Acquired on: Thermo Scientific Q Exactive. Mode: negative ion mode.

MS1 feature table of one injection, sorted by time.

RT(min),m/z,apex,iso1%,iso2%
2.49,146.867,1.1e5,-,-
2.49,129.039,7.1e4,-,-
2.49,286.968,4.8e4,-,-
2.49,241.965,4.7e4,-,-
2.49,285.972,3.2e4,-,-
2.50,144.870,1.1e5,-,-
2.50,123.049,7.1e4,-,-
2.50,168.914,5.8e4,-,-
2.51,77.015,8.9e4,-,-
2.52,88.004,3.4e5,-,-
2.52,162.023,3.9e4,-,-
2.52,90.011,3.7e4,-,-
2.52,210.931,3.6e4,-,-
2.53,190.037,2.4e5,-,-
2.53,99.009,1.9e5,-,-
2.53,152.002,1.5e5,-,-
2.53,112.999,1.4e5,-,-
2.53,160.935,1.3e5,-,-
2.53,164.984,1.1e5,-,-
2.53,158.082,1.1e5,-,-
2.53,139.985,9.7e4,-,-
2.53,278.938,8.2e4,-,-
2.53,200.960,7.7e4,-,-
2.53,208.934,6.4e4,-,-
2.53,208.991,6.2e4,-,-
2.53,207.994,4.8e4,-,-
2.53,194.956,4.7e4,-,-
2.53,105.019,4.4e4,-,-
2.53,277.941,4.1e4,-,-
2.53,76.012,4.1e4,-,-
2.53,231.992,3.9e4,-,-
2.53,180.859,3.6e4,-,-
2.53,159.939,3.2e4,-,-
2.54,252.941,3.2e5,-,-
2.54,150.056,3.0e5,-,-
2.54,128.892,2.7e5,15,103
2.54,197.958,2.3e5,-,-
2.54,173.968,2.1e5,-,-
2.54,254.938,1.2e5,-,-
2.54,204.043,1.1e5,-,-
2.54,251.945,8.8e4,-,-
2.54,199.954,8.3e4,-,-
2.54,200.951,5.1e4,-,-
2.54,176.981,4.9e4,-,-
2.54,234.931,4.8e4,-,-
2.54,468.217,4.1e4,-,-
2.54,253.942,3.9e4,-,-
2.55,192.958,1.8e5,-,-
2.55,319.140,1.7e5,16,-
2.55,257.819,8.7e4,-,-
2.55,258.921,8.6e4,-,-
2.55,132.886,8.6e4,-,-
2.55,255.822,7.9e4,-,-
2.55,138.056,7.4e4,-,-
2.55,194.906,6.2e4,-,-
2.55,294.993,5.1e4,-,-
2.55,276.931,4.8e4,-,-
2.55,132.946,4.4e4,-,-
2.55,165.981,4.2e4,-,-
2.55,325.107,3.3e4,-,-
2.55,155.046,3.2e4,-,-
2.55,187.072,3.2e4,-,-
2.56,166.835,2.6e5,-,-
2.56,164.838,2.1e5,-,-
2.56,321.081,1.7e5,-,-
2.56,122.976,1.7e5,-,-
2.56,166.836,1.6e5,-,-
2.56,330.919,1.6e5,-,-
2.56,93.035,1.6e5,-,-
2.56,159.905,1.4e5,-,-
2.56,243.062,1.3e5,-,-
2.56,307.112,1.2e5,-,-
2.56,79.957,1.0e5,-,-
2.56,168.832,8.9e4,-,-
2.56,326.110,8.1e4,-,-
2.56,332.916,7.8e4,-,-
2.56,230.997,7.0e4,-,-
2.56,189.034,7.0e4,-,-
2.56,261.055,6.5e4,-,-
2.56,276.978,6.1e4,-,-
2.56,356.915,5.3e4,-,-
2.56,210.842,5.0e4,-,-
2.56,329.922,4.8e4,-,-
2.56,110.976,3.6e4,-,-
2.56,293.014,3.4e4,-,-
2.57,130.996,3.3e5,-,-
2.57,165.837,2.8e5,-,-
2.57,94.965,1.5e5,-,-
2.57,130.957,1.4e5,-,-
2.57,167.834,1.0e5,-,-
2.57,150.887,8.1e4,-,-
2.57,132.993,5.8e4,-,-
2.57,132.954,5.1e4,-,-
2.57,317.059,4.6e4,-,-
2.57,178.018,4.3e4,-,-
2.58,191.020,1.7e5,-,-
2.58,111.009,1.4e5,-,-
2.58,119.976,1.2e5,-,-
2.58,97.965,8.8e4,-,-
2.58,152.884,8.4e4,-,-
2.58,282.073,6.9e4,-,-
2.58,250.048,5.1e4,-,-
2.58,201.088,4.9e4,-,-
2.58,186.925,4.2e4,-,-
2.58,206.040,4.2e4,-,-
2.58,117.976,3.9e4,-,-
2.58,364.124,3.4e4,-,-
2.58,246.913,3.1e4,-,-
2.58,347.171,3.1e4,-,-
2.59,119.947,3.5e5,-,-
2.59,98.967,3.2e5,-,-
2.59,146.082,3.2e5,-,-
2.59,132.900,2.7e5,-,-
2.59,99.009,2.6e5,-,-
2.59,124.988,2.3e5,-,-
2.59,88.040,2.2e5,-,-
2.59,137.892,2.1e5,-,-
2.59,280.076,1.9e5,-,-
2.59,243.103,1.9e5,-,-
2.59,112.988,1.7e5,-,-
2.59,213.052,1.4e5,-,-
2.59,158.847,1.3e5,-,-
2.59,145.014,1.2e5,-,-
2.59,189.861,7.0e4,-,-
2.59,216.088,6.8e4,-,-
2.59,219.101,6.8e4,-,-
2.59,319.056,6.4e4,-,-
2.59,293.078,5.7e4,-,-
2.59,211.036,4.7e4,-,-
2.59,83.014,4.5e4,-,-
2.59,215.104,4.2e4,-,-
2.59,279.080,3.8e4,-,-
2.59,112.015,3.8e4,-,-
2.59,191.859,3.8e4,-,-
2.59,231.124,3.6e4,-,-
2.59,217.072,3.2e4,-,-
2.59,263.113,3.1e4,-,-
2.59,186.077,3.1e4,-,-
2.60,171.832,2.1e5,-,-
2.60,166.051,2.0e5,-,-
2.60,171.831,1.4e5,-,-
2.60,172.842,1.3e5,-,-
2.60,174.839,1.2e5,-,-
2.60,121.944,1.1e5,-,-
2.60,83.001,7.1e4,-,-
2.60,166.833,6.2e4,-,-
2.60,145.087,5.9e4,-,-
2.60,218.965,3.6e4,-,-
2.61,126.905,3.2e5,-,-
2.61,140.963,2.3e5,-,-
2.61,154.869,1.0e5,-,-
2.61,173.829,9.6e4,-,-
2.61,236.005,9.1e4,-,-
2.61,349.187,4.3e4,-,-
2.61,138.890,4.3e4,-,-
2.61,331.919,4.0e4,-,-
2.61,282.984,3.8e4,-,-
2.61,193.013,3.6e4,-,-
2.61,252.045,3.4e4,-,-
2.61,276.062,3.3e4,-,-
2.62,193.815,2.6e5,-,-
2.62,141.070,2.4e5,-,-
2.62,186.103,2.3e5,-,-
2.62,140.994,1.3e5,-,-
2.62,156.866,6.4e4,-,-
2.62,243.009,5.5e4,-,-
2.62,203.799,5.1e4,-,-
2.62,127.997,4.5e4,-,-
2.62,176.836,4.3e4,-,-
2.62,83.050,3.9e4,-,-
2.62,151.874,3.7e4,-,-
2.63,389.291,1.6e5,-,-
2.63,84.028,1.6e5,-,-
2.63,91.031,7.5e4,-,-
2.63,234.976,6.9e4,-,-
2.63,239.060,6.0e4,-,-
2.63,228.026,5.3e4,-,-
2.63,170.082,3.6e4,-,-
2.63,154.881,3.4e4,-,-
2.63,417.322,3.1e4,-,-
2.64,268.801,9.1e4,-,-
2.64,157.863,7.7e4,-,-
2.64,582.199,7.1e4,-,-
2.64,83.049,6.9e4,-,-
2.64,242.042,5.8e4,-,-
2.64,197.898,5.0e4,-,-
2.64,312.908,4.9e4,-,-
2.64,121.072,4.2e4,-,-
2.64,208.845,4.1e4,-,-
2.64,248.973,3.3e4,-,-
2.65,235.974,5.2e4,-,-
2.65,195.087,4.0e4,-,-
2.65,128.045,3.8e4,-,-
2.66,303.233,7.2e4,-,-
2.66,164.004,6.2e4,-,-
2.66,139.998,6.1e4,-,-
2.66,270.798,5.7e4,-,-
2.66,88.997,5.7e4,-,-
2.66,199.134,5.3e4,-,-
2.66,266.804,5.1e4,-,-
2.66,179.842,3.9e4,-,-
2.67,110.976,3.5e4,-,-
2.68,91.031,1.2e5,-,-
2.69,127.001,1.8e5,-,-
2.69,114.031,4.2e4,-,-
2.70,157.037,3.5e5,-,-
2.70,80.965,6.2e4,-,-
2.70,187.861,5.4e4,-,-
2.70,105.046,3.3e4,-,-
2.71,236.971,3.1e4,-,-
2.72,111.020,2.6e5,-,-
2.72,84.022,3.2e4,-,-
2.73,140.963,2.6e5,-,-
2.73,155.010,1.7e5,-,-
2.73,162.042,6.9e4,-,-
2.73,162.982,3.2e4,-,-
2.74,189.858,3.4e4,-,-
2.75,187.042,4.8e4,-,-
2.75,176.002,4.1e4,-,-
2.75,118.030,3.9e4,-,-
2.76,141.071,2.7e5,-,-
2.76,164.138,6.4e4,-,-
2.76,203.023,5.7e4,-,-
2.76,115.021,5.3e4,-,-
2.76,222.030,4.3e4,-,-
2.76,121.072,4.1e4,-,-
2.76,171.027,4.0e4,-,-
2.76,164.984,3.9e4,-,-
2.77,133.031,5.3e4,-,-
2.77,202.026,5.2e4,-,-
2.77,190.859,3.5e4,-,-
2.78,80.917,4.0e4,-,-
2.79,104.021,2.5e5,-,-
2.79,88.997,1.1e5,-,-
2.79,164.042,4.8e4,-,-
2.80,223.020,2.8e5,-,-
2.80,141.071,2.5e5,-,-
2.80,179.038,1.0e5,-,-
2.80,158.989,4.7e4,-,-
2.80,222.937,3.9e4,-,-
2.81,89.051,9.0e4,-,-
2.81,137.991,3.7e4,-,-
2.81,95.050,3.2e4,-,-
2.82,141.070,2.6e5,-,-
2.82,219.077,1.1e5,-,-
2.82,165.038,7.6e4,-,-
2.82,253.031,7.0e4,-,-
2.82,305.023,4.2e4,-,-
2.82,299.006,3.6e4,-,-
2.83,204.970,3.8e4,-,-
2.83,163.061,3.6e4,-,-
2.84,160.935,9.3e4,-,-
2.84,133.051,6.7e4,-,-
2.84,246.981,6.2e4,-,-
2.84,314.946,4.6e4,-,-
2.84,215.051,3.6e4,-,-
2.85,143.021,1.9e5,-,-
2.85,246.075,1.7e5,-,-
2.85,130.134,1.3e5,-,-
2.85,143.991,7.8e4,-,-
2.85,300.106,6.2e4,-,-
2.85,120.035,3.5e4,-,-
2.85,159.939,3.4e4,-,-
2.85,255.196,3.1e4,-,-
2.86,130.039,1.5e5,-,-
2.86,217.999,1.1e5,-,-
2.86,164.004,8.1e4,-,-
2.86,157.871,6.7e4,-,-
2.86,181.009,5.0e4,-,-
2.86,305.160,3.1e4,-,-
2.87,218.207,1.2e5,-,-
2.87,157.872,1.1e5,-,-
2.87,164.139,8.8e4,-,-
2.87,218.006,7.5e4,-,-
2.88,155.874,3.4e5,-,-
2.88,295.050,5.2e4,-,-
2.88,275.150,4.4e4,-,-
2.88,78.919,4.1e4,-,-
2.88,285.086,3.5e4,-,-
2.88,144.075,3.1e4,-,-
2.89,180.923,2.1e5,-,-
2.89,138.860,1.7e5,-,-
2.89,218.001,1.2e5,-,-
2.89,156.912,4.5e4,-,-
2.89,184.919,3.6e4,-,-
2.89,182.921,3.4e4,-,-
2.89,214.022,3.1e4,-,-
2.90,140.964,2.3e5,-,-
2.90,123.963,1.4e5,-,-
2.90,181.966,1.3e5,-,-
2.90,164.005,1.1e5,-,-
2.90,83.001,6.7e4,-,-
2.90,221.800,4.4e4,-,-
2.90,183.963,4.1e4,-,-
2.90,123.858,3.8e4,-,-
2.90,72.009,3.7e4,-,-
2.90,165.068,3.4e4,-,-
2.91,174.992,7.8e4,-,-
2.91,322.069,7.5e4,-,-
2.91,143.915,7.1e4,-,-
2.91,216.088,7.1e4,-,-
2.91,223.798,4.6e4,-,-
2.91,159.869,4.5e4,-,-
2.91,153.092,3.3e4,-,-
2.92,136.862,2.0e5,-,-
2.92,218.207,9.6e4,-,-
2.92,110.025,5.3e4,-,-
2.92,255.981,4.9e4,-,-
2.92,271.228,4.5e4,-,-
2.92,347.171,3.7e4,-,-
2.92,213.113,3.2e4,-,-
2.92,321.081,3.2e4,-,-
2.92,254.015,2.6e5,-,-
2.92,113.025,1.1e5,-,-
2.92,282.102,7.5e4,-,-
2.92,182.922,6.9e4,-,-
2.92,83.049,6.7e4,-,-
2.92,283.972,5.7e4,-,-
2.92,280.978,4.8e4,-,-
2.92,288.013,3.8e4,-,-
2.92,132.917,3.6e4,-,-
2.93,322.077,9.8e4,-,-
2.93,273.000,5.2e4,-,-
2.93,303.029,5.0e4,-,-
2.93,165.069,4.2e4,-,-
2.93,349.187,4.0e4,-,-
2.93,124.905,3.7e4,-,-
2.94,157.087,2.4e5,-,-
2.94,118.066,5.0e4,-,-
2.94,257.103,4.7e4,-,-
2.94,144.992,4.6e4,-,-
2.95,384.088,1.8e5,-,-
2.95,116.051,1.2e5,-,-
2.95,144.045,9.9e4,-,-
2.95,343.118,8.2e4,-,-
2.95,167.071,5.2e4,-,-
2.95,158.061,3.8e4,-,-
2.95,321.155,3.7e4,-,-
2.95,153.030,3.6e4,-,-
2.95,125.024,3.5e4,-,-
2.95,191.092,3.4e4,-,-
2.96,206.010,2.9e5,-,-
2.96,167.021,1.7e5,-,-
2.96,233.103,1.2e5,-,-
2.96,215.103,7.7e4,-,-
2.96,456.202,7.6e4,-,-
2.96,268.997,7.4e4,-,-
2.96,199.061,7.0e4,-,-
2.96,418.000,5.7e4,-,-
2.96,163.061,5.3e4,-,-
2.96,224.803,5.1e4,-,-
2.96,185.045,5.1e4,-,-
2.96,166.076,5.0e4,-,-
2.96,307.140,4.8e4,-,-
2.96,105.960,4.8e4,-,-
2.96,201.088,4.1e4,-,-
2.97,165.040,1.7e5,-,-
2.97,117.010,1.2e5,-,-
2.97,196.073,6.3e4,-,-
2.97,125.097,6.1e4,-,-
2.97,131.084,6.0e4,-,-
2.97,247.118,5.2e4,-,-
2.97,227.092,4.8e4,-,-
2.97,93.046,4.4e4,-,-
2.97,217.102,3.9e4,-,-
2.97,180.033,3.2e4,-,-
2.98,122.033,2.7e5,-,-
2.98,74.024,2.1e5,-,-
2.98,173.057,1.9e5,-,-
2.98,231.087,1.8e5,-,-
2.98,140.962,1.2e5,-,-
2.98,217.108,1.1e5,-,-
2.98,81.953,8.0e4,-,-
2.98,145.062,5.8e4,-,-
2.98,230.103,4.3e4,-,-
2.98,83.050,4.1e4,-,-
2.98,319.140,3.7e4,-,-
2.98,139.040,3.4e4,-,-
2.99,108.029,2.2e5,-,-
2.99,219.087,2.0e5,-,-
2.99,319.094,1.1e5,-,-
2.99,181.029,1.1e5,-,-
2.99,137.036,1.0e5,-,-
2.99,200.020,8.5e4,-,-
2.99,130.023,8.0e4,-,-
2.99,136.040,7.6e4,-,-
2.99,168.981,7.2e4,-,-
2.99,229.072,6.9e4,-,-
2.99,180.981,6.9e4,-,-
2.99,83.001,5.0e4,-,-
2.99,152.035,4.9e4,-,-
2.99,331.176,4.1e4,-,-
2.99,287.113,4.0e4,-,-
2.99,139.015,3.8e4,-,-
2.99,141.092,3.8e4,-,-
2.99,313.086,3.5e4,-,-
2.99,174.077,3.3e4,-,-
3.00,265.083,2.0e5,-,-
3.00,125.004,1.5e5,-,-
3.00,106.981,1.4e5,-,-
